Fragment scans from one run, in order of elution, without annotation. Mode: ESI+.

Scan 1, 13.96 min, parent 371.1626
MAJOR, over 50%: 268.273
MODERATE, 15 to 50%: 353.339
MINOR, up to 15%: 259.252	355.193	249.196

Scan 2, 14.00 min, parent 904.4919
MAJOR, over 50%: 687.552
MODERATE, 15 to 50%: 827.516	501.309	641.458	441.380	487.341	627.387	815.604	301.156	387.241
MINOR, up to 15%: 241.170	255.217	455.394	515.319	315.204	587.358	573.400	701.465	773.301	769.554	715.391	629.506	755.603	427.468	401.233	887.553

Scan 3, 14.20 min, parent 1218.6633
MAJOR, over 50%: 1201.663
MODERATE, 15 to 50%: 1129.642
MINOR, up to 15%: 1001.569	801.493	601.390	729.502	529.377	401.238	1183.757	929.565	1111.738	583.427

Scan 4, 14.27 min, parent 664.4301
MAJOR, over 50%: 608.481	647.548
MODERATE, 15 to 50%: 607.411
MINOR, up to 15%: 552.486	646.446	427.356	551.478	603.426	622.739

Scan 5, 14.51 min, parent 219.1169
MAJOR, over 50%: 90.983	141.065
MODERATE, 15 to 50%: 191.088
MINOR, up to 15%: 158.983	178.122	109.133	145.145

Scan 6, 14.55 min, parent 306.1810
MAJOR, over 50%: 288.207	223.104	123.135	124.100
MODERATE, 15 to 50%: 222.079	166.127	165.173	251.136	292.209	271.329	289.144	122.093	184.122	121.036	233.198
MINOR, up to 15%: 265.022	278.345	262.103	248.219	246.198	230.128	274.173	228.267	138.074	191.135	262.944	88.997	221.191	212.182	249.281	91.936	229.217	243.199	146.013	193.096

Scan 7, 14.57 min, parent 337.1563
MAJOR, over 50%: 319.305
MODERATE, 15 to 50%: 301.361
MINOR, up to 15%: 291.246	277.316	177.218	292.320	149.161	249.216	279.295	169.049	309.291

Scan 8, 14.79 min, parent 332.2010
MAJOR, over 50%: 314.301	315.257
MODERATE, 15 to 50%: 297.306	219.196	194.833	286.314	290.926
MINOR, up to 15%: 164.183	193.195	254.182	137.044	232.224	305.294	149.144	134.985	169.186	125.875	171.146	141.095	302.283	269.235	271.320	189.166	96.062	229.268	209.187	255.278	256.135	251.275	153.094	133.122	288.107	183.097	178.147

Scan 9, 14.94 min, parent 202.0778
MAJOR, over 50%: 202.078
MINOR, up to 15%: 142.159

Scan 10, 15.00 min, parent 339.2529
MAJOR, over 50%: 321.310
MODERATE, 15 to 50%: 217.108
MINOR, up to 15%: 303.301	151.133	293.328	285.326

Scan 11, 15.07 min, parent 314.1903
MAJOR, over 50%: 297.285	296.310
MODERATE, 15 to 50%: 184.179	185.150	219.185
MINOR, up to 15%: 165.153	279.111	298.130	254.185	258.162	194.114	105.031	106.096	236.207	228.966

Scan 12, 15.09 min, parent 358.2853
MAJOR, over 50%: 341.215	229.143
MODERATE, 15 to 50%: 228.066	227.106	340.296
MINOR, up to 15%: 302.185	313.270	320.315	285.295

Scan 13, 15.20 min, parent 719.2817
MAJOR, over 50%: 701.997	701.265
MODERATE, 15 to 50%: 674.798	578.441	659.281	661.364	675.778	183.945	611.253	581.663	539.633	513.287
MINOR, up to 15%: 635.026	689.023	711.214	540.431	601.369	644.424	477.266	495.537	359.311	306.018	687.662	463.161	634.194	379.121	619.196	306.977	684.465	408.277	500.390	683.647	628.523	605.473	656.570	592.392

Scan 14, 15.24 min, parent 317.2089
MAJOR, over 50%: 299.248	195.153
MODERATE, 15 to 50%: 233.209	289.346	300.176	271.311	149.100	261.238	217.119	273.099
MINOR, up to 15%: 275.205	163.214	199.118	135.037	101.123	287.331	281.349	285.176	175.217	122.915	231.135	201.778	239.124	165.169	209.114	88.123	107.056

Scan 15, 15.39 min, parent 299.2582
MAJOR, over 50%: 281.168
MODERATE, 15 to 50%: 221.097	282.249
MINOR, up to 15%: 263.259	220.146	253.166	271.237	239.140	199.042	264.324	207.108	194.071	179.184	154.997	197.139	168.075	128.978	229.199	241.191	219.127	167.204	127.134	189.199

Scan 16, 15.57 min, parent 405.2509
MAJOR, over 50%: 303.181	291.194	375.252
MINOR, up to 15%: 321.192	135.067	219.124	237.135	220.108	274.168

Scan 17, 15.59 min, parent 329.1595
MAJOR, over 50%: 268.263	98.984
MODERATE, 15 to 50%: 187.112	226.887	209.095
MINOR, up to 15%: 174.992	128.954	129.018	269.190	251.144	145.967	140.104	245.113	224.913	201.127	311.233	240.922	139.037	309.070

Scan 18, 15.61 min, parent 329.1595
MAJOR, over 50%: 273.069
MODERATE, 15 to 50%: 253.035	269.207	213.093	311.267
MINOR, up to 15%: 251.147	217.099	209.199	283.319	259.201	187.123	312.353	228.795	185.181	237.178	175.019

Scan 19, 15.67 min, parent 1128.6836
MAJOR, over 50%: 1111.674
MODERATE, 15 to 50%: 1007.663	329.238	477.285
MINOR, up to 15%: 251.117

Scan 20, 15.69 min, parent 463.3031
MAJOR, over 50%: 405.308	454.814
MODERATE, 15 to 50%: 446.170	370.755	445.203	455.452	383.371	371.383
MINOR, up to 15%: 376.438	403.277	185.121	404.426	419.370	228.128	417.507	355.653

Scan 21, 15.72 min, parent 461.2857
MAJOR, over 50%: 348.287	140.143
MODERATE, 15 to 50%: 255.140	349.286	247.890	310.047	197.013	396.039	128.954	416.714	388.260	450.769	210.092

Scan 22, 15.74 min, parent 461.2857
MAJOR, over 50%: 443.440	348.376
MODERATE, 15 to 50%: 403.267	444.399	321.280	402.654
MINOR, up to 15%: 374.197	415.279	453.354	376.941	343.227	419.372	349.390	425.487	401.163	417.325	339.323	341.360	418.330	197.124	409.452	362.396	365.247	404.289	395.236	429.422	388.174	123.010	426.356	364.323	226.168	397.386	305.224	283.100	303.163	354.790

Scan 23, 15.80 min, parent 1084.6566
MAJOR, over 50%: 1067.700
MODERATE, 15 to 50%: 963.549
MINOR, up to 15%: 477.253	1066.980	329.165

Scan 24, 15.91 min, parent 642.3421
MAJOR, over 50%: 475.393	625.580	586.435	429.356	624.473
MODERATE, 15 to 50%: 327.224	485.556	325.294	607.498	191.113	582.387	457.316	610.897	608.615	512.463	593.468	557.217	419.398	626.550	609.865	300.221	539.444
MINOR, up to 15%: 296.144	569.493	501.556	453.192	383.343	385.328	352.872	503.589	461.088	436.189	568.621	614.627	604.512	530.334

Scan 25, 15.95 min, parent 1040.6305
MAJOR, over 50%: 1023.656
MODERATE, 15 to 50%: 919.590
MINOR, up to 15%: 477.440	329.177

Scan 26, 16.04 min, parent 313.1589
MAJOR, over 50%: 295.122	217.061
MODERATE, 15 to 50%: 235.082	91.080	253.198
MINOR, up to 15%: 149.014	281.226	257.207

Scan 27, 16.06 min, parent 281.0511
MAJOR, over 50%: 263.201
MODERATE, 15 to 50%: 245.182
MINOR, up to 15%: 235.173	179.197	136.976	207.134	264.244

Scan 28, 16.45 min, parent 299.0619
MAJOR, over 50%: 270.280	271.282	253.195
MODERATE, 15 to 50%: 109.101	282.143	159.119	125.982	98.052

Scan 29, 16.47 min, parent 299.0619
MAJOR, over 50%: 281.243	283.080
MODERATE, 15 to 50%: 253.297	263.293
MINOR, up to 15%: 199.109	257.189	239.189	193.201	219.257	243.177	127.113	237.103	137.168	183.176	246.276	211.212	245.269

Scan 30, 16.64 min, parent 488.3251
MAJOR, over 50%: 471.382
MODERATE, 15 to 50%: 470.253	443.395	377.318	429.216	428.030
MINOR, up to 15%: 453.485	335.381	206.186	297.243	376.374	432.391	457.014	402.918	361.403	446.680	430.365	293.265	356.420	132.983	425.376	414.869	105.012	232.178	322.253	412.092	177.013	327.198	313.161	398.311	154.161	460.348	401.341	365.250	477.174

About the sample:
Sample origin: Homo sapiens
Instrument: LTQ Orbitrap Velos
Study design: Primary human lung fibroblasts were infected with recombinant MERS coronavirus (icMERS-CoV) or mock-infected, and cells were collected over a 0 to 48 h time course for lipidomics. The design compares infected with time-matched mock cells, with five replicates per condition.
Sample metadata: treatment: mock infection (no virus); method: lipidomics LC-MS/MS, positive mode, HSS T3, LTQ Orbitrap Velos; material: primary lung fibroblasts; time: 12 h
Data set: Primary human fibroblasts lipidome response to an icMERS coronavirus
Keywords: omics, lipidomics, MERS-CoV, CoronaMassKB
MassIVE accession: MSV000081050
